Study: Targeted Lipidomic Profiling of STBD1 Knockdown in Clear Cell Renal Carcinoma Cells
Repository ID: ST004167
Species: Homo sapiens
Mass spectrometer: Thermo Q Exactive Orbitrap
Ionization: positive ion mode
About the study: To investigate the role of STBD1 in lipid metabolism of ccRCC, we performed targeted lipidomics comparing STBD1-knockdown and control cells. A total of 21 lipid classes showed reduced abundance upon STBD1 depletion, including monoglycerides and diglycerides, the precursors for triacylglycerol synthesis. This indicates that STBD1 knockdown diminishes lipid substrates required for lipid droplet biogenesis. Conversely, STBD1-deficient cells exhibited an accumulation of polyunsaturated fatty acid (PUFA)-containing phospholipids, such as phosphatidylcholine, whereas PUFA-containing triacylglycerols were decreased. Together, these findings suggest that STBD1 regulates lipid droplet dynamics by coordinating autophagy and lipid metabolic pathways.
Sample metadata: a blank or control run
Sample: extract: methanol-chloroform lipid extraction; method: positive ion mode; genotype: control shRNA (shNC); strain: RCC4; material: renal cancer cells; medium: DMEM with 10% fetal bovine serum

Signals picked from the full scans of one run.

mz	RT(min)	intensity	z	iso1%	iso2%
239.2246	0.74	3.1e5	-	-	-
282.2790	0.74	1.5e5	-	-	-
241.2217	0.74	1.3e5	-	-	-
229.1546	0.77	3.9e5	-	-	-
608.3854	0.77	3.4e5	-	-	-
652.4118	0.77	2.9e5	-	-	-
227.2116	0.77	1.8e5	-	-	-
257.0993	0.77	1.2e5	-	-	-
300.2014	0.79	3.4e5	-	-	-
239.1488	0.79	3.2e5	-	-	-
214.1413	0.79	2.4e5	-	-	-
212.1181	0.81	3.6e5	-	-	-
213.1101	0.81	1.3e5	-	-	-
456.3658	1.22	2.5e5	1	33	-
270.2423	1.22	7.7e4	-	-	-
384.2871	1.24	3.4e5	1	26	-
317.3160	1.24	1.8e5	-	-	-
664.4621	1.24	1.7e5	-	-	-
310.2350	1.24	1.2e5	-	-	-
620.4363	1.24	1.1e5	-	-	-
229.8936	1.24	9.6e4	-	-	-
286.2375	1.24	8.7e4	-	-	-
253.2160	1.24	8.1e4	-	-	-
345.3165	1.24	6.4e4	-	-	-
228.2320	1.24	6.2e4	-	-	-
283.1901	1.24	5.8e4	-	-	-
241.1794	1.24	5.7e4	-	-	-
266.1706	1.26	2.6e5	1	31	-
633.5718	1.26	2.5e5	-	-	-
284.2943	1.26	2.4e5	-	-	-
677.5978	1.26	2.1e5	-	-	-
655.3157	1.26	2.0e5	-	-	-
301.3080	1.26	2.0e5	-	-	-
296.2582	1.26	1.5e5	-	-	-
223.1689	1.26	7.9e4	-	-	-
404.3371	1.29	3.2e5	-	-	-
302.3283	1.29	2.8e5	-	-	-
256.2995	1.29	2.0e5	-	-	-
318.2401	1.29	1.2e5	-	-	-
237.1846	1.29	9.5e4	-	-	-
614.4832	1.29	8.5e4	-	-	-
267.1954	1.29	8.2e4	-	-	-
616.4631	1.29	7.6e4	-	-	-
244.2267	1.29	6.9e4	-	-	-
272.2943	1.31	2.6e5	-	-	-
576.4106	1.31	1.5e5	-	-	-
468.3089	1.31	1.3e5	-	-	-
408.2492	1.31	1.0e5	-	-	-
270.2142	1.31	7.6e4	-	-	-
568.3397	1.34	1.6e5	-	-	-
372.3473	1.34	1.5e5	-	-	-
672.4829	1.34	1.2e5	-	-	-
352.3209	1.34	1.2e5	-	-	-
572.4371	1.34	1.1e5	-	-	-
372.3107	1.34	1.0e5	-	-	-
360.3106	1.34	9.0e4	-	-	-
488.3580	1.34	8.8e4	-	-	-
270.2788	1.34	5.3e4	-	-	-
328.3208	1.37	2.8e5	-	-	-
494.3241	1.37	2.1e5	-	-	-
762.5575	1.37	1.6e5	-	-	-
526.2934	1.37	1.5e5	-	-	-
484.3848	1.37	1.4e5	-	-	-
427.0678	1.37	1.0e5	-	-	-
328.3573	1.37	9.0e4	-	-	-
544.3401	1.39	1.6e5	1	26	-
392.3134	1.39	1.5e5	-	-	-
344.3159	1.39	1.0e5	-	-	-
408.2870	1.39	9.0e4	1	25	-
810.5574	1.39	9.0e4	-	-	-
440.3580	1.39	8.4e4	-	-	-
360.3476	1.39	6.8e4	-	-	-
471.3797	1.39	5.6e4	-	-	-
806.5833	1.39	5.4e4	-	-	-
558.4031	1.39	2.6e4	2	73	-
361.2736	1.39	2.3e4	-	-	-
564.2961	1.42	1.7e5	1	38	-
502.2931	1.42	1.6e5	1	36	-
547.2695	1.42	1.5e5	1	46	-
554.2885	1.42	8.5e4	-	-	-
396.3322	1.42	5.7e4	-	-	-
398.3268	1.42	5.5e4	-	-	-
502.5023	1.42	2.8e4	-	-	-
384.3344	1.42	2.1e4	-	-	-
383.2789	1.42	1.9e4	-	-	-
536.8923	1.42	1.8e4	-	-	-
440.3290	1.45	2.9e5	1	31	-
316.3210	1.45	2.5e5	1	21	-
674.5055	1.45	1.8e5	1	32	-
678.4789	1.45	1.5e5	1	36	14
394.3292	1.45	1.4e5	-	-	-
722.5051	1.45	1.4e5	1	35	12
520.3402	1.45	1.2e5	1	29	-
442.3890	1.45	1.1e5	1	24	-
766.5312	1.45	1.1e5	-	-	-
492.3641	1.45	5.1e4	2	69	-
410.3030	1.45	4.7e4	-	-	-
464.3715	1.45	4.0e4	-	-	-
634.3737	1.45	3.5e4	-	-	-
524.2985	1.45	3.1e4	-	-	-
